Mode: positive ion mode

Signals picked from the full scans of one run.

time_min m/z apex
0.09 129.959 5.1e0
0.12 186.960 2.4e1
0.14 128.957 3.7e1
0.14 130.972 5.9e1
0.14 111.979 7.1e0
0.15 107.950 6.1e0
0.17 143.963 1.9e1
0.24 182.991 8.1e0
0.27 102.012 4.1e0
0.28 113.967 6.1e1
0.29 158.000 4.1e0
0.30 163.106 1.5e1
0.30 114.086 1.1e1
0.30 109.954 3.0e0
0.31 102.092 6.1e0
0.31 153.952 4.1e0
0.37 117.940 2.3e1
0.37 143.980 7.1e0
0.37 153.941 4.1e0
0.38 135.949 1.9e1
0.38 118.942 8.1e0
0.39 143.966 1.9e1
0.39 149.966 7.6e0
0.39 129.955 4.1e0
0.41 128.959 3.7e1
0.42 107.953 1.8e1
0.42 142.974 1.1e1
0.42 273.891 3.0e0
0.43 165.085 2.0e0
0.44 156.969 6.6e0
0.44 275.881 4.1e0
0.46 114.077 1.3e1
0.46 118.953 1.1e1
0.46 125.983 3.0e0
0.46 185.038 3.0e0
0.48 128.953 4.6e1
0.49 130.968 4.0e1
0.49 262.860 6.1e0
0.49 115.080 2.0e0
0.49 249.059 2.0e0
0.50 102.090 7.1e0
0.51 139.016 7.6e0
0.51 163.966 6.1e0
0.52 114.977 1.2e1
0.53 105.963 8.1e0
0.55 208.945 4.1e0
0.55 264.870 2.0e0
0.56 158.967 6.6e1
0.56 133.942 2.0e0
0.56 313.858 2.0e0
0.57 117.938 1.9e1
0.58 114.965 8.1e0
0.58 293.868 2.0e0
0.59 128.955 3.6e1
0.62 141.961 9.9e1
0.62 338.845 3.0e0
0.62 223.080 2.0e0
0.63 143.971 2.0e1
0.63 158.005 4.1e0
0.63 135.946 8.1e0
0.64 114.076 1.4e1
0.65 118.946 1.4e1
0.70 527.894 1.2e2
0.70 611.902 9.5e1
0.70 498.914 7.2e1
0.70 756.851 6.6e1
0.70 582.901 5.7e1
0.70 105.005 4.5e1
0.70 133.002 4.5e1
0.70 784.826 4.4e1
0.70 599.862 2.8e1
0.70 1015.774 1.4e1
0.71 612.897 1.2e2
0.71 557.869 1.0e2
0.71 129.040 1.0e2
0.71 100.027 8.2e1
0.71 123.045 6.9e1
0.71 301.902 5.4e1
0.71 117.952 4.4e1
0.71 110.265 3.6e1
0.71 898.815 3.6e1
0.71 226.908 2.5e1
0.71 110.311 1.5e1
0.72 412.927 1.1e2
0.72 244.882 7.9e1
0.72 496.917 7.3e1
0.72 243.016 6.5e1
0.72 263.940 4.9e1
0.72 484.857 3.6e1
0.72 569.834 3.4e1
0.72 149.960 2.4e1
0.73 215.925 8.1e1
0.73 285.903 4.4e1
0.73 682.848 3.5e1
0.73 153.040 3.1e1
0.80 876.545 9.6e1
0.80 196.881 6.8e1
0.85 120.068 5.3e1
0.85 203.061 5.6e1
0.89 457.122 1.2e2
